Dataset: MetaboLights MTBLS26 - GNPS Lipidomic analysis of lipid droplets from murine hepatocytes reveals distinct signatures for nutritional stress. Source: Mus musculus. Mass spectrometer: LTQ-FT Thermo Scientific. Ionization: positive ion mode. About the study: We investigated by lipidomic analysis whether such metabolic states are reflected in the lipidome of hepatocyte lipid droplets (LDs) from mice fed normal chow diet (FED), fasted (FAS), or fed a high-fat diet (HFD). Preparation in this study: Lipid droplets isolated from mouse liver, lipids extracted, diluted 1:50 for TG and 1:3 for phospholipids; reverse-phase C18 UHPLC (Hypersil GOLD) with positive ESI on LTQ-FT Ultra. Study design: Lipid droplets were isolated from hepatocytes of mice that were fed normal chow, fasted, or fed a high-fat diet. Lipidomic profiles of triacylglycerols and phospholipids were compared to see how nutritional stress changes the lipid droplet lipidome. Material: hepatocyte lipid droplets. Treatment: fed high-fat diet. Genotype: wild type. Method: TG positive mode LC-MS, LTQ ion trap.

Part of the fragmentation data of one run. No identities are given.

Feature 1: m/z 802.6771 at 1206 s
very strong (above 50% of base peak): m/z 733.9924
strong (15-50%): m/z 785.6202,665.5742
medium (4-15%): m/z 741.8631,545.1378,403.3166,519.5812,694.2289,310.8684,224.9530

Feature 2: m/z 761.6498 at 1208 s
very strong (above 50% of base peak): m/z 439.2954
strong (15-50%): m/z 743.4795,287.1883,440.2532,599.4588,744.4930,487.2800
medium (4-15%): m/z 269.2031,600.4390,488.2811

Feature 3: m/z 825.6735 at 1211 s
very strong (above 50% of base peak): m/z 551.5144,766.5242,543.4509,767.7241,765.5079
strong (15-50%): m/z 807.5513,739.8628,515.6998,480.5445
medium (4-15%): m/z 479.4057

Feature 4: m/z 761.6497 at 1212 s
very strong (above 50% of base peak): m/z 439.2946
strong (15-50%): m/z 743.4498,287.1780,440.2874,599.4572,487.2964,744.5003
medium (4-15%): m/z 269.1726,600.4566,288.1622

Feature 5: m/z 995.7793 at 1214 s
very strong (above 50% of base peak): m/z 978.5994,676.3865,675.4185
strong (15-50%): m/z 649.3740,650.4637,674.4910
medium (4-15%): m/z 391.3466,365.3044,267.2561,364.2140

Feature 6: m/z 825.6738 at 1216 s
very strong (above 50% of base peak): m/z 551.6204,766.6357,765.4730,479.5082
strong (15-50%): m/z 569.4765,807.6837,688.6426,808.5792,543.4653,807.1286

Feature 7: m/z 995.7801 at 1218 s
very strong (above 50% of base peak): m/z 978.6082,676.5381,675.3891
strong (15-50%): m/z 650.4915,649.4522,674.4351,391.4367
medium (4-15%): m/z 390.4337,267.2195,392.4170

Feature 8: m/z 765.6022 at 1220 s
very strong (above 50% of base peak): m/z 509.2802,621.4069
strong (15-50%): m/z 461.2897
medium (4-15%): m/z 439.2834,327.1386,313.1796,599.4457,487.3117,201.1449
weak (below 4%): m/z 465.3196

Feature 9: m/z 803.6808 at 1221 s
very strong (above 50% of base peak): m/z 659.4738,533.4735,475.3574
strong (15-50%): m/z 351.1433,547.2964,666.5602,734.8209
medium (4-15%): m/z 540.7785,742.9629,645.3236

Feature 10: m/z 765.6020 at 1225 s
very strong (above 50% of base peak): m/z 509.2763,621.3745
strong (15-50%): m/z 461.3304
medium (4-15%): m/z 439.2876,327.1408,313.2162,599.4413
weak (below 4%): m/z 487.3099,465.3400,747.5404

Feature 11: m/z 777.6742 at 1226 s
very strong (above 50% of base peak): m/z 759.4210,479.2742,477.2812,708.7294
strong (15-50%): m/z 453.3190,640.7135,601.4056,615.2703,454.5014,478.3081

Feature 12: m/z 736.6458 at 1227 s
very strong (above 50% of base peak): m/z 575.4094,463.3022,439.2921
strong (15-50%): m/z 465.3156
medium (4-15%): m/z 437.2818,719.4369,263.1540

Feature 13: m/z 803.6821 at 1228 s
very strong (above 50% of base peak): m/z 533.3613,659.5063
strong (15-50%): m/z 475.4503,351.0659,547.4229,734.6959,453.2341
medium (4-15%): m/z 637.4960,535.4614,575.5536

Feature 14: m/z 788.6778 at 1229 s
very strong (above 50% of base peak): m/z 466.3120,465.3480,770.4153
strong (15-50%): m/z 626.4684,771.3524,287.1784,467.3217,488.3467,288.1601,440.3004

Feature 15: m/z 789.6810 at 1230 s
very strong (above 50% of base peak): m/z 771.4440,466.3314,467.3460
strong (15-50%): m/z 627.4177,465.4151,288.2461,287.1856
medium (4-15%): m/z 489.2835,441.3292,626.4124

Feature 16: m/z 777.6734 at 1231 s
very strong (above 50% of base peak): m/z 759.5633,455.0521
strong (15-50%): m/z 479.3871,454.4168,451.4144,708.7647,709.9219,614.4070,521.1911,477.2749

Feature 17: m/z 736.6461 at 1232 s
very strong (above 50% of base peak): m/z 575.4229,463.3174,439.3074
strong (15-50%): m/z 465.3074
medium (4-15%): m/z 437.2876,719.3778,263.1387
weak (below 4%): m/z 574.8339,701.4586

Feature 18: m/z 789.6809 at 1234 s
very strong (above 50% of base peak): m/z 771.4711,466.3387,467.3266,627.4672
strong (15-50%): m/z 465.3023,288.1576,626.4052,489.3144,440.3322
medium (4-15%): m/z 270.2947

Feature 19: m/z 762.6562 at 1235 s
very strong (above 50% of base peak): m/z 440.3083,439.3543
strong (15-50%): m/z 601.4291,744.3665,745.4174,287.1963,600.4377,288.1805,488.3553,463.3018

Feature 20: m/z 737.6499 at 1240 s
very strong (above 50% of base peak): m/z 576.4377,463.3097,575.4570,464.3297,439.2945
strong (15-50%): m/z 440.3307,465.3578,466.3488
medium (4-15%): m/z 437.3279,720.4363

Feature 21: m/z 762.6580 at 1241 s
very strong (above 50% of base peak): m/z 440.3156,601.4808,439.3010,745.4768
strong (15-50%): m/z 744.4205,463.2883,465.3023,287.1785,600.4962,288.1625

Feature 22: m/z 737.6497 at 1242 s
very strong (above 50% of base peak): m/z 576.4153,463.3259,575.4157,439.3049,464.3112
strong (15-50%): m/z 440.3096,465.3632,466.3499
medium (4-15%): m/z 720.4362,437.3162

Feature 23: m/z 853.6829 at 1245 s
very strong (above 50% of base peak): m/z 597.4622,784.8002,835.8847,578.4439
strong (15-50%): m/z 339.3815,579.3409
medium (4-15%): m/z 521.6721,571.6725,770.4073,715.6801

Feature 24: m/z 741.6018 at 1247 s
very strong (above 50% of base peak): m/z 597.4089,485.3041
strong (15-50%): m/z 461.2663,575.4165,487.2799,463.2900
medium (4-15%): m/z 439.3070,459.2838,465.2922
weak (below 4%): m/z 467.3922

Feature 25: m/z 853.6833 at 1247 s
very strong (above 50% of base peak): m/z 579.5453,716.5606
strong (15-50%): m/z 741.5857,784.5068,835.7273,578.6009,836.7151,597.4548,785.0928,793.4644

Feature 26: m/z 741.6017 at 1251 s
very strong (above 50% of base peak): m/z 597.3472,485.2798
strong (15-50%): m/z 461.2742,575.4015,487.2904,463.2973
medium (4-15%): m/z 459.2794,439.3029,597.8548,465.3961

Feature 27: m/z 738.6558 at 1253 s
very strong (above 50% of base peak): m/z 576.4511,577.4554,464.3040,440.3202,465.3117
strong (15-50%): m/z 439.2994,463.3060,441.3286,466.3445,575.4601

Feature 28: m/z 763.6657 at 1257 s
very strong (above 50% of base peak): m/z 601.4351,745.4988
strong (15-50%): m/z 463.2895,465.3377,489.3157,602.4213,439.3138
medium (4-15%): m/z 746.5329,727.5209,464.3465

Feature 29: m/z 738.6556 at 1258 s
very strong (above 50% of base peak): m/z 576.4365,464.3112,465.3320,440.3446,577.4392
strong (15-50%): m/z 439.3535,463.2949,466.3418,575.3890,441.3230

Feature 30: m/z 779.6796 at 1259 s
very strong (above 50% of base peak): m/z 509.3361,635.4426
strong (15-50%): m/z 475.3093,327.2937
medium (4-15%): m/z 453.4307,621.5040,487.2606,711.6856,710.7756,523.1913

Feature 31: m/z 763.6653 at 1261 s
very strong (above 50% of base peak): m/z 601.4457,745.4294
strong (15-50%): m/z 463.2787,465.3288,602.4572,489.3353,746.4222,439.3197
medium (4-15%): m/z 727.4953,289.1877

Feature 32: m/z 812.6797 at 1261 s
very strong (above 50% of base peak): m/z 467.3356
strong (15-50%): m/z 795.4845,311.1858,465.3237
medium (4-15%): m/z 651.3856,293.1820,511.2606
weak (below 4%): m/z 313.1879,341.2177,539.4086

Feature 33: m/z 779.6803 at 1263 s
very strong (above 50% of base peak): m/z 509.3804,635.3900
strong (15-50%): m/z 475.3700,523.4286
medium (4-15%): m/z 327.2245,710.6142,453.4264,621.6359,613.4681,480.4311

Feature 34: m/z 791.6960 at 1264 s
very strong (above 50% of base peak): m/z 773.4722
strong (15-50%): m/z 468.3669,647.4307,535.3183,629.4511,469.3441,467.3905,628.5197,461.3721,491.2997

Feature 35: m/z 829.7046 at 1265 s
very strong (above 50% of base peak): m/z 811.5163,692.6948
strong (15-50%): m/z 768.7396,678.8156,761.4990,759.1335,747.0973,299.0078,482.2731,694.0892

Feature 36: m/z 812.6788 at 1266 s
very strong (above 50% of base peak): m/z 467.3185
strong (15-50%): m/z 795.5195,311.1728
medium (4-15%): m/z 651.4459,293.2439,511.2959,465.3165
weak (below 4%): m/z 341.2240,227.2461,539.2678

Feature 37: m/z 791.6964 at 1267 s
very strong (above 50% of base peak): m/z 773.4633,468.3719
strong (15-50%): m/z 469.4717,629.3939,467.3298,535.3677,647.4347,287.2188,288.2470
medium (4-15%): m/z 628.4548

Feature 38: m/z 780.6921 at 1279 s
very strong (above 50% of base peak): m/z 481.2966,507.4508,509.4902,327.2867,475.3841,644.6799
strong (15-50%): m/z 575.4829,636.6946,453.3667,480.3561

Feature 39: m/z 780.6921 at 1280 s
very strong (above 50% of base peak): m/z 509.4533,475.4212,507.2569,643.7375,644.6370
strong (15-50%): m/z 481.4761,523.4568,635.2380,712.8705,467.4999

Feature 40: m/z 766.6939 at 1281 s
very strong (above 50% of base peak): m/z 466.3128,604.4440,465.3339
strong (15-50%): m/z 467.3742,748.4831,603.4808,605.4557
medium (4-15%): m/z 464.3070,493.3170,468.3095

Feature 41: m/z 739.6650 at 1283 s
very strong (above 50% of base peak): m/z 465.3126,577.4560,439.2912
strong (15-50%): m/z 578.4439,466.3319,440.2485
medium (4-15%): m/z 722.4755,721.6192
weak (below 4%): m/z 721.0624

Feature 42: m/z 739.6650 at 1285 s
very strong (above 50% of base peak): m/z 465.3176,577.4615,578.4147,466.3419
strong (15-50%): m/z 439.3495,440.3292
medium (4-15%): m/z 722.5551,721.4877

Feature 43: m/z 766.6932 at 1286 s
very strong (above 50% of base peak): m/z 466.3254,604.4336,465.3806
strong (15-50%): m/z 467.3477,748.4465,605.4483,603.4907,464.3260,468.3441
medium (4-15%): m/z 749.5132

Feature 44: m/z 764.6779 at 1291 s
very strong (above 50% of base peak): m/z 465.3217,603.4054
strong (15-50%): m/z 467.3810,463.3390
medium (4-15%): m/z 747.4200,491.3422,575.3943
weak (below 4%): m/z 493.2566

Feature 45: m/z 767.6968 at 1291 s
very strong (above 50% of base peak): m/z 467.3414,605.4695,466.3344
strong (15-50%): m/z 604.5109,465.3112,749.4570,493.4413,511.3891,623.4785,468.4606

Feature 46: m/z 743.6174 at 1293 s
very strong (above 50% of base peak): m/z 599.4074,487.3118
strong (15-50%): m/z 461.2479,577.4221,465.3002
medium (4-15%): m/z 439.2589

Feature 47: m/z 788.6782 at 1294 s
very strong (above 50% of base peak): m/z 467.3581
strong (15-50%): m/z 771.3931,287.1739,627.4025,487.2787
medium (4-15%): m/z 269.1575,341.2793
weak (below 4%): m/z 203.1265,201.1156,515.2957

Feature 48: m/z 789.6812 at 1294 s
very strong (above 50% of base peak): m/z 467.3544
strong (15-50%): m/z 771.3830,287.1837,627.4357,487.3094
medium (4-15%): m/z 269.1813,341.2697
weak (below 4%): m/z 203.1303,201.1050,259.1908

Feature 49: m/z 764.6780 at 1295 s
very strong (above 50% of base peak): m/z 465.3411,603.4298
strong (15-50%): m/z 467.3416,747.4147,463.3190
medium (4-15%): m/z 491.2852,575.4534,464.8359
weak (below 4%): m/z 493.3422

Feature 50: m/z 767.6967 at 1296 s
very strong (above 50% of base peak): m/z 466.2979,467.3459,605.4268,465.3209
strong (15-50%): m/z 604.5556,749.4172,468.3558,464.3947,493.2993
medium (4-15%): m/z 511.3859

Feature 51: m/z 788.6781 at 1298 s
very strong (above 50% of base peak): m/z 467.3321
strong (15-50%): m/z 771.3744,287.2138,627.3928,487.3234
medium (4-15%): m/z 269.1894,341.2516
weak (below 4%): m/z 203.2303,201.0958,259.1955

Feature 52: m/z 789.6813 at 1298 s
very strong (above 50% of base peak): m/z 467.3503
strong (15-50%): m/z 771.4047,287.1911,627.4196,487.3013
medium (4-15%): m/z 269.2108,341.2708
weak (below 4%): m/z 203.1514,201.0993,259.2881

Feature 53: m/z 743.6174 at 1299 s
very strong (above 50% of base peak): m/z 487.3066,599.4321
strong (15-50%): m/z 461.2856,577.4889,465.3518
medium (4-15%): m/z 439.2903
weak (below 4%): m/z 487.8357,576.9787,468.3682

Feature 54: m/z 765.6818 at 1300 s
very strong (above 50% of base peak): m/z 465.3186,603.4789
strong (15-50%): m/z 466.3566,604.4710,467.3492,463.2924
medium (4-15%): m/z 747.4597,491.3505,575.4030,748.4905

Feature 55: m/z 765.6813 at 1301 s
very strong (above 50% of base peak): m/z 465.3459,603.4772
strong (15-50%): m/z 466.3651,604.4796,467.3604,463.3503
medium (4-15%): m/z 747.4590,491.3266,748.4657,575.4019

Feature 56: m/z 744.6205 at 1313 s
very strong (above 50% of base peak): m/z 487.3222,599.4343
strong (15-50%): m/z 461.3266,600.4561,488.3030,577.4585,465.3640
medium (4-15%): m/z 578.4850,462.3130,439.3349

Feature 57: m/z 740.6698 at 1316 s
very strong (above 50% of base peak): m/z 466.3291,579.4485,578.4726,467.3487
strong (15-50%): m/z 440.3316,465.3396,441.3509,439.3109,723.4139
medium (4-15%): m/z 577.4619

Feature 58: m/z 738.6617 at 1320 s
very strong (above 50% of base peak): m/z 465.2963,577.4624
strong (15-50%): m/z 439.2931
medium (4-15%): m/z 721.3936
weak (below 4%): m/z 576.9327

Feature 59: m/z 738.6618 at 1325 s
very strong (above 50% of base peak): m/z 465.2941,577.4433,439.2977
medium (4-15%): m/z 721.3846
weak (below 4%): m/z 465.8448

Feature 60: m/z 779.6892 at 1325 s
very strong (above 50% of base peak): m/z 479.2828,481.4648,575.4765,480.4080,505.4672
strong (15-50%): m/z 465.3599,617.4250,761.6121,618.5892,576.4749

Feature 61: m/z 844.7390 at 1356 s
very strong (above 50% of base peak): m/z 573.4319,827.5527
strong (15-50%): m/z 547.4406
medium (4-15%): m/z 575.4379,809.5730,599.3638,571.3881,545.4000,577.4364,549.3825

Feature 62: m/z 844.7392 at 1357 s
very strong (above 50% of base peak): m/z 573.4101,827.5424
strong (15-50%): m/z 547.3631
medium (4-15%): m/z 575.4067,599.4349,809.6132,571.4171,545.4074,549.4265,577.4125

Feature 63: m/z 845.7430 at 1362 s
very strong (above 50% of base peak): m/z 828.5643,574.4187
strong (15-50%): m/z 573.4454,548.4134,547.4873
medium (4-15%): m/z 810.5933,576.4762,600.4504,550.4216,572.4417

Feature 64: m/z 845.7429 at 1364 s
very strong (above 50% of base peak): m/z 828.5684,574.4133
strong (15-50%): m/z 573.4111,548.3876,547.4434
medium (4-15%): m/z 810.5284,572.4471,576.4891,600.4608,550.4925

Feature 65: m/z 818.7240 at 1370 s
very strong (above 50% of base peak): m/z 547.3909
strong (15-50%): m/z 573.3910,801.4936,521.3540,545.3859,575.3947
medium (4-15%): m/z 519.3708,549.3797,601.3860,783.6030

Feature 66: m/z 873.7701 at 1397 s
very strong (above 50% of base peak): m/z 856.5476
strong (15-50%): m/z 602.4819,576.4556
medium (4-15%): m/z 600.4557,574.4866,575.5227,838.6383,601.4870,573.4409,599.4979

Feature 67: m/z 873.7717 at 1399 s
very strong (above 50% of base peak): m/z 856.6272
strong (15-50%): m/z 576.4334,602.4949,574.4597
medium (4-15%): m/z 600.4294,601.4515,575.4905,838.5511,573.4112,855.9979

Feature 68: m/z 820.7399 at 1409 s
very strong (above 50% of base peak): m/z 549.3948,547.3502
strong (15-50%): m/z 575.4067,521.3756,523.3504
medium (4-15%): m/z 803.4513,577.4331
weak (below 4%): m/z 603.3887

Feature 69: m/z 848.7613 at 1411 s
very strong (above 50% of base peak): m/z 575.5448,831.4940
strong (15-50%): m/z 577.5123,551.6093,574.4663,576.5322,573.5767,549.3102
medium (4-15%): m/z 550.6542,548.3785

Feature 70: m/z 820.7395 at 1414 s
very strong (above 50% of base peak): m/z 549.3979,547.4042
strong (15-50%): m/z 575.4059,521.3893,523.4073
medium (4-15%): m/z 803.4849,577.4482

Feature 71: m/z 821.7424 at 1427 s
very strong (above 50% of base peak): m/z 549.4097,547.4192
strong (15-50%): m/z 575.4838,521.3698,550.4579,523.4349,548.3270
medium (4-15%): m/z 803.4751,576.4656,577.4493

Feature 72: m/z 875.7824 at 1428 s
very strong (above 50% of base peak): m/z 858.6019
strong (15-50%): m/z 576.4614,577.4362,603.4616
medium (4-15%): m/z 602.4714,575.4836,840.5203,578.4297,601.5430,604.4714

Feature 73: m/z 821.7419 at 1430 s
very strong (above 50% of base peak): m/z 549.4077,547.4293
strong (15-50%): m/z 575.4248,521.4047,523.4188,803.4762
medium (4-15%): m/z 550.4244,548.4423,577.4448,576.4719

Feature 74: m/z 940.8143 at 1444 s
very strong (above 50% of base peak): m/z 612.5634
strong (15-50%): m/z 922.8071,660.7543,264.1736
medium (4-15%): m/z 675.5923,422.4517,387.2241,894.6846,632.5916,800.4013

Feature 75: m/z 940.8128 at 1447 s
very strong (above 50% of base peak): m/z 612.4349
strong (15-50%): m/z 264.3329,613.0727,662.9044,588.7477
medium (4-15%): m/z 661.4489,600.6279,556.5002,630.5479,922.9938

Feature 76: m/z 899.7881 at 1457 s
very strong (above 50% of base peak): m/z 882.5715
strong (15-50%): m/z 578.4432,577.4850,600.4525,626.4587,881.6330
medium (4-15%): m/z 599.4462,864.6404,576.5100,602.4816

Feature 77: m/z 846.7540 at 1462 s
very strong (above 50% of base peak): m/z 575.4229,573.4251
strong (15-50%): m/z 577.4524,829.5396,549.4080,547.3921
medium (4-15%): m/z 551.4089,601.3950,811.7173,313.1830

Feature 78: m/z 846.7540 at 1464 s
very strong (above 50% of base peak): m/z 575.4268,573.3903,577.5034,829.5829
strong (15-50%): m/z 549.3818,547.2985,551.5047,601.3188
medium (4-15%): m/z 811.5928,313.2496

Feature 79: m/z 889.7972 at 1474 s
very strong (above 50% of base peak): m/z 551.4725
strong (15-50%): m/z 533.4946,339.2280,313.2175,577.4756,569.4005,633.7213,871.8613,607.8676,765.6589

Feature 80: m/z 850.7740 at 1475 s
very strong (above 50% of base peak): m/z 577.4072,576.3875
strong (15-50%): m/z 579.5411,578.4998,550.3464,551.5607,833.8563,549.4050,605.4307
medium (4-15%): m/z 552.3598

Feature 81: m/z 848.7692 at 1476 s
very strong (above 50% of base peak): m/z 575.4124,577.4186,549.3780
strong (15-50%): m/z 551.4216,831.5727
medium (4-15%): m/z 603.4498

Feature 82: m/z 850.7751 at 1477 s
very strong (above 50% of base peak): m/z 577.5051,576.4775,579.4910,578.4528,551.5242
strong (15-50%): m/z 833.5720,550.4136,552.6080,575.4077,549.4913

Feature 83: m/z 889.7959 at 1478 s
very strong (above 50% of base peak): m/z 533.3759,569.7285,551.5356
strong (15-50%): m/z 313.2296,531.6450,559.7277,315.3685,623.4962,806.1009,515.4573

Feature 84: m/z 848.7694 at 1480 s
very strong (above 50% of base peak): m/z 575.4203,577.4515,549.4128
medium (4-15%): m/z 551.3948,831.5535,603.4716

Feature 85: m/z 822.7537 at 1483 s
very strong (above 50% of base peak): m/z 549.3899
strong (15-50%): m/z 577.4038,523.4065,551.4181
medium (4-15%): m/z 805.4875

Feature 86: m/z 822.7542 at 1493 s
very strong (above 50% of base peak): m/z 549.3823
strong (15-50%): m/z 577.4560,551.4065,523.3613
medium (4-15%): m/z 805.5135
weak (below 4%): m/z 549.9351

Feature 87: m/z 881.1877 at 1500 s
very strong (above 50% of base peak): m/z 598.3964,624.4372
strong (15-50%): m/z 597.3748,623.5199,600.4420,626.4212,599.4495,625.4853,576.4548,602.4897

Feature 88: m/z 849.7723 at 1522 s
very strong (above 50% of base peak): m/z 576.4281,578.4498
strong (15-50%): m/z 575.4633,550.4152,577.4697,549.4263,552.4157,832.5701
medium (4-15%): m/z 551.4420,604.3525

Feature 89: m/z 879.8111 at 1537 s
very strong (above 50% of base peak): m/z 579.4890,578.4907,604.4287,605.5353
strong (15-50%): m/z 580.4615,606.4081,597.4927,862.6949,599.5585,623.5298

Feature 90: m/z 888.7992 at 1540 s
very strong (above 50% of base peak): m/z 589.4108,603.3327
strong (15-50%): m/z 871.6526,591.4523,601.5001,605.3702
medium (4-15%): m/z 615.3092,631.5262,606.2255,577.5032

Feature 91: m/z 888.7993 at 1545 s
very strong (above 50% of base peak): m/z 870.6036,605.9222,604.3160,871.6324,606.6082,575.3505,603.3936,529.6644
strong (15-50%): m/z 615.5623,631.7309

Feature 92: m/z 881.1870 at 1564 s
very strong (above 50% of base peak): m/z 599.4222,625.4558,580.4676
strong (15-50%): m/z 579.4918,581.4453,606.4757,605.4691,577.4307,607.4915,863.6196

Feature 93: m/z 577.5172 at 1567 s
very strong (above 50% of base peak): m/z 265.1692
strong (15-50%): m/z 239.0721,247.2091,313.3304
medium (4-15%): m/z 135.1060,503.4432,321.3476,149.0974,151.0912,165.0321

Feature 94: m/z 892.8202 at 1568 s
very strong (above 50% of base peak): m/z 593.5580,592.5709
strong (15-50%): m/z 605.6023,875.8409,591.5712
medium (4-15%): m/z 577.6351,604.7793,321.2313,618.6010,606.4992

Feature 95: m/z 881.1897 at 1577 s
very strong (above 50% of base peak): m/z 599.3855,625.4077,580.4829,579.4821
strong (15-50%): m/z 606.5229,581.4277,863.6002,577.4549,605.5276,578.4963

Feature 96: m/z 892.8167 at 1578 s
very strong (above 50% of base peak): m/z 592.4769,593.6097,619.5204,605.5669,591.4938
strong (15-50%): m/z 604.5399,875.4707,603.5828
medium (4-15%): m/z 578.4651,579.4095

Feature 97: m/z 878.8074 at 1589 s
very strong (above 50% of base peak): m/z 578.4338,579.4506,605.4838,604.5100
strong (15-50%): m/z 577.4847,861.5543
medium (4-15%): m/z 603.4379
weak (below 4%): m/z 576.7644

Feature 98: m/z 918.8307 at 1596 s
very strong (above 50% of base peak): m/z 619.3782,901.7137,618.4084
strong (15-50%): m/z 605.3721,603.3744,604.6346
medium (4-15%): m/z 617.5027,632.5227,601.3931,591.6924

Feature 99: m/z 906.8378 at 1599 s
very strong (above 50% of base peak): m/z 607.4824,606.5049,633.5397,605.5468,579.4507,889.5715,632.4800,578.5228
strong (15-50%): m/z 604.4252,577.5080

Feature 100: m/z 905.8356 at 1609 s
very strong (above 50% of base peak): m/z 606.4972,632.4843,578.4461,605.5323
strong (15-50%): m/z 577.4849,604.4760,631.4937,888.5649,603.5123
medium (4-15%): m/z 576.3896

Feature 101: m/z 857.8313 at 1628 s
very strong (above 50% of base peak): m/z 584.5194,542.4366
strong (15-50%): m/z 640.5894,556.4453
medium (4-15%): m/z 601.4793

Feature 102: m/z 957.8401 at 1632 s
very strong (above 50% of base peak): m/z 940.6353,658.5630
strong (15-50%): m/z 630.4604,657.6620,922.8445,660.5435
medium (4-15%): m/z 632.6816,601.5190,602.4685,629.6035

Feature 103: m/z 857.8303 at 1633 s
very strong (above 50% of base peak): m/z 584.4643,542.4241
strong (15-50%): m/z 640.5370,556.4400
medium (4-15%): m/z 601.4384

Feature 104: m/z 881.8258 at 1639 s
very strong (above 50% of base peak): m/z 608.7193,579.6762,625.6509,607.6880,599.6138
strong (15-50%): m/z 581.4642,552.6290
medium (4-15%): m/z 606.5555,603.6329,577.4046

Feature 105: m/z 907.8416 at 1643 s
very strong (above 50% of base peak): m/z 627.4103,653.4733,599.4053
strong (15-50%): m/z 625.4849,605.4926,631.4594
medium (4-15%): m/z 577.4091,603.4869,597.5254,629.5281

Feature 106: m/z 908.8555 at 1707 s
very strong (above 50% of base peak): m/z 578.4481,635.5162,634.5740,579.4325,608.4863,609.5091
strong (15-50%): m/z 607.4918,891.6280,577.4989,606.5130

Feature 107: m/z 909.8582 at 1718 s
very strong (above 50% of base peak): m/z 579.4365,636.6354,635.5032
strong (15-50%): m/z 609.4882,580.5407,608.6563,610.5978,634.6891,578.4775,892.5106

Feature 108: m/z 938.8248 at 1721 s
very strong (above 50% of base peak): m/z 656.5051,655.5259,626.3978,682.4958
strong (15-50%): m/z 625.4366,600.4578,681.5458,599.4561,634.4757,654.5073

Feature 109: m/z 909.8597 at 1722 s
very strong (above 50% of base peak): m/z 635.6398,579.4150,580.5231,636.6938
strong (15-50%): m/z 609.5482,608.5551,578.5231,610.4981,627.4512,892.7784

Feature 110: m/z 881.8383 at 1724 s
very strong (above 50% of base peak): m/z 599.4942,625.4188
strong (15-50%): m/z 608.5742,607.5471,552.5349,580.6021,603.5557
medium (4-15%): m/z 577.6860,551.5917,627.6420

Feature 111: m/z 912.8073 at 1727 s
very strong (above 50% of base peak): m/z 599.4699,655.4434,656.4457,600.5043
strong (15-50%): m/z 629.4744,630.4409,627.4509,634.5541,633.4983,628.4953

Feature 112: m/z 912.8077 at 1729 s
very strong (above 50% of base peak): m/z 655.4855,599.4461,656.4514,600.4418
strong (15-50%): m/z 629.5155,630.4772,634.5095,633.5114,628.5076,627.4301

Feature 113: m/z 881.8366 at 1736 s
very strong (above 50% of base peak): m/z 608.4698,580.4600,599.4234,625.5681
strong (15-50%): m/z 607.5563,579.3966,552.4897,551.5355,577.5493
medium (4-15%): m/z 603.5068

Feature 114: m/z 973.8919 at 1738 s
very strong (above 50% of base peak): m/z 674.6291,956.7114
strong (15-50%): m/z 676.4714,602.5535,673.6299,604.5173,603.5601,659.5484,617.7394,601.6299

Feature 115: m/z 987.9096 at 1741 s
very strong (above 50% of base peak): m/z 970.6133
strong (15-50%): m/z 688.5565,632.6637
medium (4-15%): m/z 687.5249,660.6731,659.7458,631.6650,971.1489,659.1855,952.5421

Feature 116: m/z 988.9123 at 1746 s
very strong (above 50% of base peak): m/z 971.8107
strong (15-50%): m/z 920.5934,689.5209,661.2670
medium (4-15%): m/z 603.6263,660.0012,970.6821,732.7700,965.2327,651.5918

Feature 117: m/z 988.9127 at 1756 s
very strong (above 50% of base peak): m/z 971.5484
strong (15-50%): m/z 633.5499,660.4515,688.7510,689.6522
medium (4-15%): m/z 632.9579,920.8710,604.8674,632.3099,853.3235

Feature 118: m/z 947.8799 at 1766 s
very strong (above 50% of base peak): m/z 648.5476,604.5406,930.7532
strong (15-50%): m/z 647.6940,618.6343
medium (4-15%): m/z 605.9145,591.7233,634.6007,592.7762,930.2289
